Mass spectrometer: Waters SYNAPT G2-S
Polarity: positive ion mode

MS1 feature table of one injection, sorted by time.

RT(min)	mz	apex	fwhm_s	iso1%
2.88	179.115	2.0e2	5	-
2.88	294.926	2.0e2	7	-
2.89	221.082	2.1e2	15	-
2.89	639.270	2.0e2	16	-
2.91	217.100	3.4e2	14	-
2.91	360.955	2.2e2	13	-
2.93	530.521	5.3e2	39	-
2.93	472.445	2.8e2	11	-
2.93	160.902	2.4e2	13	-
2.93	552.625	2.4e2	32	-
2.93	149.024	2.4e2	12	-
2.93	104.991	2.1e2	15	-
2.95	802.241	5.7e2	7	70
2.95	181.167	3.8e2	8	-
2.95	363.371	2.9e2	6	-
2.95	429.234	1.9e2	12	-
2.96	176.873	3.2e2	13	-
2.96	262.979	2.4e2	14	-
2.99	374.374	2.9e2	9	-
2.99	725.222	1.9e2	15	-
3.01	277.101	1.9e2	20	-
3.03	212.235	4.5e2	45	-
3.04	150.076	5.3e2	4	-
3.04	308.183	2.6e2	13	-
3.04	310.198	2.3e2	16	-
3.06	488.508	4.0e2	23	-
3.06	124.074	3.3e2	5	-
3.06	126.053	2.4e2	7	-
3.06	129.101	2.3e2	23	-
3.08	836.215	5.8e2	7	81
3.08	316.208	4.3e2	5	-
3.08	266.996	2.0e2	19	-
3.09	503.100	3.6e2	9	-
3.09	149.023	3.4e2	6	-
3.09	429.081	3.2e2	7	-
3.09	207.030	2.1e2	30	-
3.09	638.297	2.1e2	16	-
3.09	403.408	1.9e2	32	-
3.11	297.141	5.8e2	5	-
3.11	240.229	5.6e2	16	-
3.11	226.106	4.8e2	4	-
3.11	203.050	3.8e2	3	-
3.11	209.168	2.8e2	14	-
3.11	156.064	2.3e2	16	-
3.11	182.080	2.2e2	32	-
3.11	659.973	2.1e2	22	-
3.13	423.197	5.3e2	6	-
3.13	169.131	4.8e2	37	-
3.13	312.359	3.2e2	5	-
3.13	803.245	2.9e2	7	-
3.13	268.259	2.3e2	13	-
3.15	783.134	2.0e2	33	-
3.16	802.231	4.7e2	19	-
3.16	763.203	3.8e2	21	-
3.16	394.434	3.2e2	4	-
3.16	306.303	2.8e2	26	-
3.16	282.049	2.5e2	38	-
3.16	570.448	2.0e2	15	-
3.18	321.124	2.7e2	15	-
3.20	111.091	4.8e2	7	-
3.20	707.122	4.8e2	11	-
3.21	782.136	3.4e2	11	-
3.23	116.105	5.9e2	5	-
3.23	615.395	4.2e2	12	46
3.23	261.127	2.4e2	21	-
3.26	269.302	5.0e2	9	-
3.26	762.201	3.7e2	11	-
3.26	688.180	3.3e2	14	-
3.26	836.237	3.2e2	14	-
3.26	725.223	2.2e2	14	-
3.28	402.405	5.2e2	28	-
3.28	422.469	4.6e2	17	-
3.28	269.020	2.5e2	13	-
3.29	613.170	3.2e2	16	-
3.31	529.511	2.4e2	8	-
3.31	706.110	2.2e2	7	-
3.31	708.115	2.1e2	12	-
3.33	536.161	6.2e2	11	-
3.33	160.901	2.1e2	13	-
3.35	277.101	3.4e2	16	-
3.35	136.939	3.0e2	8	-
3.35	376.350	2.0e2	15	-
3.38	144.101	3.4e2	19	-
3.38	348.323	2.9e2	21	-
3.38	707.114	2.6e2	6	-
3.40	176.873	3.6e2	5	-
3.40	321.128	3.0e2	8	-
3.40	188.176	2.1e2	9	-
3.41	366.151	6.5e2	5	-
3.41	187.122	2.2e2	7	-
3.41	139.122	2.0e2	99	-
3.43	363.370	3.4e2	12	-
3.43	174.088	2.6e2	8	-
3.43	409.176	2.5e2	13	-
3.45	112.111	2.5e2	18	-
3.45	440.170	2.3e2	32	-
3.45	376.356	2.1e2	12	-
3.47	217.102	4.0e2	8	-
3.47	418.237	2.6e2	37	-
3.48	802.248	3.7e2	11	-
